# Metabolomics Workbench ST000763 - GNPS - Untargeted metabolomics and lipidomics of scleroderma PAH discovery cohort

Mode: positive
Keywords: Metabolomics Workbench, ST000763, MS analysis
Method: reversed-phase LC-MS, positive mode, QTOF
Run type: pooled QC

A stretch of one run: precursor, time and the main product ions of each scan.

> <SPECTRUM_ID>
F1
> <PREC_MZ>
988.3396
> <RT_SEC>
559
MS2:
(83.0869 1)  (100.1131 10)  (907.5396 2)  (988.3353 100)
END

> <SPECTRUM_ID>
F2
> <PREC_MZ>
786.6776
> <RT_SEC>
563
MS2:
(100.1131 10)  (184.0734 69)  (369.3502 7)  (513.3887 3)  (563.5073 8)  (685.5521 6)  (687.5806 2)  (784.0972 2)
(786.6678 100)
END

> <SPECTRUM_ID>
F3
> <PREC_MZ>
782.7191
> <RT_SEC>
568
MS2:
(88.0773 7)  (88.1131 14)  (184.0725 100)  (551.5014 11)  (577.5201 6)  (599.5079 6)  (723.4821 8)  (747.6113 9)
(747.6479 5)  (780.0724 5)
END

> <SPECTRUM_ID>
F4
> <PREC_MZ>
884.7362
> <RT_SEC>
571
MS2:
(100.1130 2)  (549.4886 1)  (573.4883 24)  (575.5037 53)  (587.4692 1)  (601.5184 1)  (611.4681 3)  (625.5190 4)
(849.7003 2)  (867.7078 15)  (884.7423 100)
END

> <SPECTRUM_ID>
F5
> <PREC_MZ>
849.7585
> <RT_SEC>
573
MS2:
(88.0774 1)  (100.1077 1)  (100.1144 4)  (101.1171 3)  (102.1293 3)  (103.1277 2)  (184.0742 3)  (550.5091 1)
(595.4844 2)  (747.6421 1)  (762.5737 1)  (762.6046 8)  (789.5712 1)  (789.6230 3)  (790.5997 2)  (814.8106 3)
(831.7056 1)  (832.6644 1)  (832.7662 1)  (845.6681 5)  (849.7547 100)
END

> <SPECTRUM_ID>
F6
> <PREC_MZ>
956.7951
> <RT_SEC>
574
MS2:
(59.0630 1)  (88.0777 1)  (88.1117 1)  (100.1096 2)  (341.3089 1)  (429.3707 1)  (445.3827 2)  (510.3853 1)
(605.5345 2)  (605.5636 3)  (612.4587 1)  (657.4882 1)  (657.5244 2)  (683.5128 1)  (795.6197 2)  (795.6508 2)
(821.6610 2)  (871.6766 25)  (898.6893 2)  (912.7222 1)  (921.6986 2)  (921.7482 1)  (921.7843 4)  (939.6859 1)
(939.7352 2)  (939.7573 2)  (939.8168 1)  (956.8049 100)
END

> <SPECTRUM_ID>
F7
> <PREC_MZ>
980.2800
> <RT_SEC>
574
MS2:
(147.0662 1)  (207.0322 1)  (221.0845 4)  (266.9998 1)  (281.0511 10)  (295.1030 2)  (341.0180 4)  (355.0703 9)
(369.1231 1)  (415.0357 3)  (429.0879 14)  (503.1075 12)  (963.2533 2)  (963.7242 1)  (977.1378 1)  (980.2759 100)
END

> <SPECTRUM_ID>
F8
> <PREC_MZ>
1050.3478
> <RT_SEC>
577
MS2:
(88.0758 100)  (88.1138 95)  (100.1145 36)  (184.0788 9)  (822.7083 40)  (1032.5110 45)
END

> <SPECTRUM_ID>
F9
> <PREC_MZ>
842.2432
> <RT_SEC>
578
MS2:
(223.0619 18)  (267.0023 15)  (281.0471 27)  (297.0794 13)  (341.0167 14)  (355.0686 52)  (356.0734 18)  (357.0652 13)
(371.1000 53)  (372.1049 17)  (373.1071 9)  (429.0872 30)  (445.1117 13)  (447.1221 9)  (522.4520 11)  (542.4302 14)
(545.4503 77)  (569.4487 10)  (571.4785 11)  (573.4913 14)  (575.4983 16)  (599.5046 36)  (601.5162 34)  (602.5143 20)
(824.6786 20)  (825.6911 25)  (825.7183 15)  (842.2432 100)
END

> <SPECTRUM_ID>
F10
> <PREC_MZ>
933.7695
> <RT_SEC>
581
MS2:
(59.0627 6)  (430.3702 1)  (816.7922 1)  (848.6796 12)  (873.5598 1)  (889.6747 1)  (897.6455 1)  (916.7286 1)
(933.7649 100)
END

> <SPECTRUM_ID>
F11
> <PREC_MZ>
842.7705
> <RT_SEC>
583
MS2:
(243.2112 5)  (261.2221 10)  (263.2374 4)  (285.2422 4)  (311.2586 3)  (317.2479 3)  (337.2749 7)  (519.4408 3)
(521.4558 4)  (543.4418 14)  (545.4572 82)  (547.4727 100)  (549.4901 5)  (569.4573 7)  (571.4734 35)  (573.4885 16)
(575.5053 5)  (597.4890 77)  (599.5040 38)  (601.5206 12)  (625.5175 3)  (807.6859 12)  (825.6979 68)  (840.0272 4)
END

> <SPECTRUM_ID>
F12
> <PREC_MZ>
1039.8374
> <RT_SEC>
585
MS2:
(165.0910 2)  (429.3713 80)  (430.3757 59)  (445.3685 7)  (446.3741 6)  (447.3741 2)  (923.7067 2)  (940.7285 5)
(979.6602 4)  (986.7577 15)  (1004.7715 8)  (1022.6785 2)  (1039.8235 100)
END

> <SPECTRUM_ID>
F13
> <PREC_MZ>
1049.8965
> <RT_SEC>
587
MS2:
(184.0738 12)  (630.6538 1)  (659.4542 1)  (661.4752 1)  (683.4628 1)  (685.4678 1)  (767.6384 2)  (769.6519 1)
(793.6705 1)  (899.6683 1)  (899.6994 1)  (899.7321 1)  (936.5651 1)  (989.6602 1)  (1031.8993 12)  (1046.4856 1)
(1049.8995 100)
END

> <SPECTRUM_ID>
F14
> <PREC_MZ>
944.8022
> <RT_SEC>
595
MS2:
(201.1639 3)  (203.1795 6)  (267.2115 2)  (269.2268 6)  (285.2212 3)  (287.2375 6)  (337.2743 13)  (339.2900 11)
(361.2748 3)  (597.4883 8)  (599.5027 32)  (621.4854 7)  (623.5032 100)  (625.5190 41)  (645.4876 12)  (647.5026 17)
(649.5180 10)  (671.5040 3)  (909.7320 3)  (927.7429 35)  (941.7537 3)
END

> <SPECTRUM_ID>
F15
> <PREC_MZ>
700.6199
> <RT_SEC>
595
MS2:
(115.0214 2)  (143.0157 16)  (161.0271 2)  (413.3079 28)  (602.5159 5)  (683.6011 100)  (700.6255 43)
END

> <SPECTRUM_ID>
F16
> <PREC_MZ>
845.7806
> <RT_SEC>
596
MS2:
(243.2104 3)  (261.2209 9)  (262.2242 5)  (263.2367 4)  (285.2423 3)  (311.2578 3)  (313.2748 3)  (337.2737 3)
(522.4597 3)  (545.4564 25)  (546.4593 45)  (547.4713 65)  (548.4742 100)  (549.4865 51)  (550.4902 81)  (571.4716 32)
(572.4750 62)  (573.4875 37)  (574.4901 72)  (575.5034 13)  (576.5066 27)  (599.5027 42)  (600.5060 89)  (601.5193 10)
(602.5212 24)  (810.7038 18)  (828.7145 90)  (843.0385 5)
END

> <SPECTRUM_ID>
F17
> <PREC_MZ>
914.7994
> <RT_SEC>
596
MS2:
(88.1128 7)  (601.5171 9)  (603.5326 100)  (615.4966 7)  (897.7532 21)
END

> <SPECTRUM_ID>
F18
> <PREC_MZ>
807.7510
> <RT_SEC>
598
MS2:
(184.0728 9)  (507.4398 22)  (508.4442 34)  (509.4573 58)  (510.4612 100)  (519.4382 14)  (520.4436 27)  (521.4564 12)
(522.4578 21)  (524.4759 8)  (533.4573 21)  (534.4588 45)  (535.4706 14)  (536.4767 27)  (547.4711 29)  (548.4731 77)
(549.4881 19)  (550.4905 42)  (561.4887 29)  (562.4910 78)  (563.5034 8)  (564.5067 18)  (575.5001 10)  (576.5073 23)
(578.5246 13)  (589.5200 12)  (590.5209 36)  (790.7034 9)
END

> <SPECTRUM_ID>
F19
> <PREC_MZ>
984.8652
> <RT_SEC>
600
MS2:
(88.1132 3)  (899.7100 5)  (901.7252 3)  (902.7256 100)  (926.7324 10)
END

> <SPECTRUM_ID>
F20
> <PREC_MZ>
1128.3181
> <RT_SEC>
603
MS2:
(207.0330 1)  (221.0842 3)  (267.0005 1)  (281.0516 4)  (295.1034 2)  (341.0195 2)  (355.0709 11)  (369.1228 1)
(415.0378 1)  (429.0897 12)  (503.1069 4)  (577.1261 1)  (651.1447 1)  (1111.2944 3)  (1128.3177 100)
END

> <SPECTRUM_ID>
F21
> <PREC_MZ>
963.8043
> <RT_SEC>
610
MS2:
(59.0626 3)  (598.4870 1)  (599.4939 2)  (601.5125 2)  (617.4845 1)  (641.5192 1)  (846.8211 1)  (862.7803 1)
(864.7238 1)  (878.7273 25)  (881.7356 3)  (903.7452 1)  (905.7157 2)  (919.6957 1)  (946.8051 1)  (946.8754 1)
(960.7665 1)  (963.8094 100)
END

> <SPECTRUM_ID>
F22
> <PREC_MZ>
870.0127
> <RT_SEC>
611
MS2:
(184.0749 33)  (263.2523 78)  (264.2586 29)  (589.5776 59)  (589.6119 59)  (782.5673 100)  (852.8245 53)  (867.0331 18)
END

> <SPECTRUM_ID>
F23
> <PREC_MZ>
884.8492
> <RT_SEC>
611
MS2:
(203.1804 5)  (264.2697 10)  (269.2249 6)  (287.2372 8)  (299.2568 3)  (313.2739 4)  (325.2747 3)  (339.2905 4)
(551.5047 3)  (561.4885 4)  (563.5034 100)  (565.5203 4)  (573.4879 4)  (575.5023 14)  (577.5152 5)  (585.4881 14)
(586.5898 15)  (587.5036 7)  (589.5167 5)  (597.4917 5)  (599.5029 16)  (601.5233 5)  (611.5035 20)  (613.5201 4)
(625.5172 15)  (849.7324 3)  (866.8336 97)  (867.7429 28)
END

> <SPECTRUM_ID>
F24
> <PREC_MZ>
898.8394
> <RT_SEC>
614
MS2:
(163.1485 2)  (243.2114 5)  (245.2270 3)  (261.2220 11)  (263.2376 6)  (265.2534 5)  (271.2426 2)  (289.2532 5)
(313.2747 3)  (317.2485 3)  (337.2747 6)  (339.2901 13)  (525.4663 2)  (549.4883 10)  (573.4879 5)  (575.5026 46)
(577.5187 17)  (597.4877 23)  (599.5013 94)  (601.5166 91)  (603.5323 74)  (617.5155 2)  (625.5178 52)  (627.5350 11)
(653.5509 2)  (863.7480 20)  (881.7568 100)  (895.9130 5)
END

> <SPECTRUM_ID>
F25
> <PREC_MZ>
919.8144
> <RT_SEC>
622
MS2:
(612.8895 3)  (613.8923 50)  (614.8964 100)  (615.8998 16)
END

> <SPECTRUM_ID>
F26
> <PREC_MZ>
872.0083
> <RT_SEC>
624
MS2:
(250.2433 21)  (252.2638 15)  (263.2575 11)  (264.2665 11)  (550.4860 34)  (572.5775 83)  (573.4888 41)  (574.4953 65)
(574.5850 30)  (574.6111 40)  (575.4996 43)  (576.4971 20)  (576.5070 25)  (589.5300 20)  (591.5382 21)  (597.4981 12)
(598.4861 63)  (599.5092 15)  (600.5130 45)  (601.5245 40)  (615.5129 17)  (772.7423 35)  (784.5833 14)  (853.7848 24)
(854.7298 100)  (854.7897 19)  (854.8243 34)  (854.8759 15)
END

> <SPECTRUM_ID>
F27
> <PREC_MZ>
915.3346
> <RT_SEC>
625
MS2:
(609.8683 3)  (610.8718 35)  (611.8796 37)  (612.8847 22)  (613.8893 8)  (614.8875 1)  (896.8692 2)  (905.7571 1)
(915.3323 100)
END

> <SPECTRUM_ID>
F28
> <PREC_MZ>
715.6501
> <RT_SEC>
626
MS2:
(135.1168 2)  (147.1167 3)  (161.1318 3)  (243.2102 2)  (369.3515 85)  (370.3550 100)  (698.5945 4)
END

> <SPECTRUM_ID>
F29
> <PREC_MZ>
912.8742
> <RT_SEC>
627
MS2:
(203.1783 6)  (262.2535 2)  (264.2685 10)  (269.2263 6)  (287.2367 11)  (327.2898 5)  (339.2878 4)  (551.4980 2)
(565.5184 9)  (589.5204 4)  (591.5349 100)  (599.5026 8)  (601.5149 3)  (603.5329 3)  (611.5030 8)  (612.6049 3)
(613.5176 25)  (614.6247 12)  (615.5309 8)  (617.5483 3)  (625.5196 25)  (627.5327 9)  (628.6010 4)  (630.6179 13)
(632.6312 7)  (639.5343 5)  (894.8625 73)  (895.7740 28)
END

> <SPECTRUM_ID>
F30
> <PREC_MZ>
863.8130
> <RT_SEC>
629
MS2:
(313.2716 4)  (549.4902 6)  (550.4855 7)  (551.4884 4)  (552.5040 7)  (561.4869 8)  (562.4941 15)  (563.5002 49)
(564.5052 98)  (565.5175 23)  (566.5206 50)  (575.5010 22)  (576.5043 43)  (577.5189 23)  (578.5201 54)  (589.5167 48)
(590.5204 100)  (591.5347 10)  (592.5382 15)  (603.5401 11)  (604.5403 25)  (605.5465 7)  (606.5554 25)  (828.7482 4)
(846.7679 11)
END

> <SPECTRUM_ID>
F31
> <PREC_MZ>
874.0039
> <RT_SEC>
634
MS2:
(261.2284 12)  (264.2677 9)  (265.2662 12)  (313.2748 12)  (551.5105 9)  (552.5120 24)  (573.4781 16)  (574.4940 15)
(574.5967 26)  (575.4974 58)  (575.5270 26)  (576.5026 100)  (576.5316 22)  (576.6115 21)  (577.5001 11)  (577.5289 37)
(578.5214 41)  (599.4879 25)  (599.5117 25)  (600.5018 86)  (600.6042 18)  (601.5167 23)  (602.5314 13)  (786.6182 8)
(856.7239 36)  (856.7582 37)  (856.8334 16)  (856.8593 10)
END

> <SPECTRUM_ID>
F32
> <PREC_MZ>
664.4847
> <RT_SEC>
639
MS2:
(147.1220 4)  (161.1297 4)  (187.1456 2)  (189.1644 2)  (215.1920 2)  (259.2443 3)  (287.2714 2)  (367.3357 5)
(369.3510 100)  (551.3262 4)  (608.3944 3)  (629.5420 8)  (647.4150 4)  (647.4429 4)  (647.5503 7)  (647.6653 2)
END

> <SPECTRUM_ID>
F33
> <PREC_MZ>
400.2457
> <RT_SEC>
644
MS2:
(74.0995 10)  (88.0793 14)  (88.1134 100)  (100.1102 3)  (102.1299 3)  (133.0849 3)  (256.0691 3)  (271.1609 10)
(383.2930 4)  (383.3538 4)  (383.3697 4)
END

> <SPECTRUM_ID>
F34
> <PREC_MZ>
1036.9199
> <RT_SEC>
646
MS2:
(100.1140 5)  (197.0795 2)  (327.2313 1)  (367.3337 1)  (369.3516 12)  (371.3591 1)  (403.2734 1)  (619.4362 1)
(651.4608 4)  (665.4890 1)  (666.5129 3)  (667.5036 1)  (667.5297 3)  (668.5281 6)  (693.5450 2)  (758.7510 1)
(909.7669 1)  (909.7914 1)  (910.7891 1)  (935.8077 2)  (1019.8096 7)  (1036.9233 100)
END

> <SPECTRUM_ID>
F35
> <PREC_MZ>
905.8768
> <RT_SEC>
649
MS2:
(575.5053 4)  (576.5067 7)  (577.5175 4)  (578.5221 6)  (580.5361 2)  (603.5336 45)  (604.5377 86)  (605.5496 53)
(606.5528 100)  (607.5656 14)  (608.5683 26)  (631.5649 7)  (632.5696 15)  (888.8152 5)
END

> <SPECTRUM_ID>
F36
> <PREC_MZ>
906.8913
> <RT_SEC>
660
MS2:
(549.4864 4)  (577.5185 22)  (579.5334 3)  (605.5495 100)  (607.5649 70)  (633.5815 26)  (635.5980 2)  (661.6130 3)
END

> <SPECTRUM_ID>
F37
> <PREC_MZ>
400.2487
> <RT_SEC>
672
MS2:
(74.0983 3)  (88.0769 14)  (88.1133 100)  (100.1124 3)  (271.1492 4)  (400.2474 43)
END

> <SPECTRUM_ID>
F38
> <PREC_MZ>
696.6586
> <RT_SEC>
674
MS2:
(243.2091 2)  (327.2311 2)  (369.3517 100)  (397.3811 3)  (579.5312 3)  (581.5411 41)  (679.5239 3)  (696.6649 32)
END

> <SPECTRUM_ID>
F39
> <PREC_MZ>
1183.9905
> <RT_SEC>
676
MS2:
(429.3736 55)  (430.3778 1)  (445.3668 26)  (503.4216 3)  (884.7748 1)  (1183.9949 100)
END

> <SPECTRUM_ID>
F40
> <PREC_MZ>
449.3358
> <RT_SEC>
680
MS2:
(59.0631 48)  (88.1137 2)  (102.1317 2)  (127.0874 2)  (196.1443 2)  (261.1331 2)  (264.1180 2)  (266.1450 2)
(286.9437 2)  (324.1960 2)  (349.1872 3)  (350.3391 16)  (362.2100 2)  (362.9974 2)  (366.1667 2)  (366.2075 7)
(367.1599 1)  (368.3332 2)  (370.9300 2)  (376.2141 2)  (389.2631 2)  (407.1998 2)  (407.2647 2)  (414.3391 2)
(431.0994 2)  (431.3778 2)  (432.1800 2)  (449.3400 100)
END

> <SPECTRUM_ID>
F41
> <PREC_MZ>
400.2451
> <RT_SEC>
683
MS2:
(74.0986 6)  (88.0770 20)  (88.1133 100)  (100.1139 5)  (220.9157 3)  (271.1548 2)  (279.9350 3)  (339.9716 3)
(341.0894 2)  (382.3200 2)  (383.2302 3)  (383.2747 3)  (400.2494 72)
END

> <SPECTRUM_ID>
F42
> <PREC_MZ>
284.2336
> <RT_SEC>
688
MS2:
(88.0770 6)  (88.1137 100)  (89.0614 5)  (100.1117 11)  (114.9597 8)  (127.0855 8)  (133.0882 5)  (165.0082 6)
(179.9936 6)  (183.1160 7)  (183.1468 5)  (196.1404 5)  (197.1267 9)  (199.1819 15)  (199.9694 5)  (224.0185 5)
(224.0399 6)  (224.1373 5)  (225.1231 15)  (239.1455 16)  (242.1519 9)  (242.1902 6)  (266.1841 9)  (267.1179 6)
(267.1383 12)  (267.1750 12)  (267.2292 5)  (284.2316 77)
END

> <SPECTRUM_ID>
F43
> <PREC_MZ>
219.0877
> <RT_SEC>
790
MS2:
(54.9885 6)  (98.9761 100)  (158.9962 21)  (159.0329 34)  (200.9261 3)  (203.1437 3)
END

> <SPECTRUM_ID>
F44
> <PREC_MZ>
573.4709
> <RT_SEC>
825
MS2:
(59.0629 24)  (100.1161 1)  (183.1816 1)  (261.1000 1)  (413.2783 1)  (513.1446 1)  (513.1833 3)  (513.2485 1)
(538.3334 1)  (573.4681 100)
END

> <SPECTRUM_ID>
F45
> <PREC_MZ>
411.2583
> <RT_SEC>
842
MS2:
(59.0634 2)  (84.0825 3)  (88.1134 16)  (100.1106 7)  (102.1293 4)  (116.1420 2)  (127.0836 5)  (128.9535 3)
(132.1370 4)  (150.0235 2)  (262.9826 4)  (263.0551 11)  (272.8852 3)  (293.1415 2)  (306.9545 2)  (307.0562 8)
(310.1721 8)  (312.1935 3)  (323.0115 2)  (324.1931 6)  (324.2116 3)  (329.2443 7)  (350.9247 4)  (350.9466 5)
(350.9713 5)  (366.9922 2)  (367.0165 5)  (411.2644 100)
END

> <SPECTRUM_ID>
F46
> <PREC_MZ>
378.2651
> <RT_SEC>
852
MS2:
(83.0857 2)  (88.1146 3)  (100.1129 22)  (201.0458 10)  (252.1331 3)  (255.9803 2)  (256.9650 8)  (257.9221 2)
(257.9688 9)  (278.2058 2)  (279.0927 100)  (295.1786 5)  (297.0137 3)  (300.9210 2)  (378.2599 23)
END

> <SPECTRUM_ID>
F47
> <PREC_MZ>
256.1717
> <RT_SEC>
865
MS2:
(59.0520 5)  (59.0635 3)  (84.0823 11)  (85.0405 9)  (88.1125 4)  (89.0610 7)  (100.1116 4)  (101.1084 3)
(102.0909 3)  (105.0337 23)  (113.9509 13)  (127.0495 4)  (127.0866 37)  (133.0854 8)  (154.0867 4)  (154.9766 23)
(155.0429 3)  (155.0828 6)  (163.0752 62)  (173.1256 4)  (195.9537 11)  (196.0025 4)  (197.0936 5)  (214.1170 4)
(214.1551 20)  (215.0355 3)  (239.1433 100)  (239.1885 4)
END

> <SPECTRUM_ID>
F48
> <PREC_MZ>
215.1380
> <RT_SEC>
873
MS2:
(69.9629 9)  (71.9411 4)  (85.0408 3)  (89.0354 6)  (113.0335 2)  (113.9511 100)  (127.0862 4)  (128.0903 3)
(131.0818 16)  (131.9621 12)  (154.9769 85)  (155.0815 4)  (156.0815 4)  (173.0924 5)  (173.1287 36)  (174.0080 14)
(180.0692 3)  (198.1308 8)  (215.1343 56)
END

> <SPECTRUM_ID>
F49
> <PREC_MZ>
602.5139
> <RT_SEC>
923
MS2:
(88.0770 38)  (88.1131 100)  (100.1140 3)  (417.2632 3)  (525.2185 9)  (537.2537 3)
END

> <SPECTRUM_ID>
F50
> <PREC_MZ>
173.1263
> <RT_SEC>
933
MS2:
(54.9427 6)  (55.0568 3)  (69.9624 25)  (71.9407 19)  (73.0422 6)  (81.0722 2)  (83.0556 4)  (88.0772 17)
(88.1129 8)  (89.0362 31)  (90.9764 7)  (100.0727 5)  (104.9923 18)  (112.9675 18)  (113.0347 3)  (113.9514 100)
(114.0551 4)  (115.0877 3)  (130.9798 4)  (131.0824 65)  (154.9761 71)  (155.0696 6)  (158.0781 9)  (173.1298 92)
END

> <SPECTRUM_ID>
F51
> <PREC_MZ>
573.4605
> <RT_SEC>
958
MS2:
(59.0628 24)  (183.1485 1)  (183.1895 1)  (253.9756 2)  (261.1129 1)  (415.2746 1)  (453.1762 1)  (513.1812 1)
(513.2015 2)  (513.2451 1)  (573.4666 100)
END
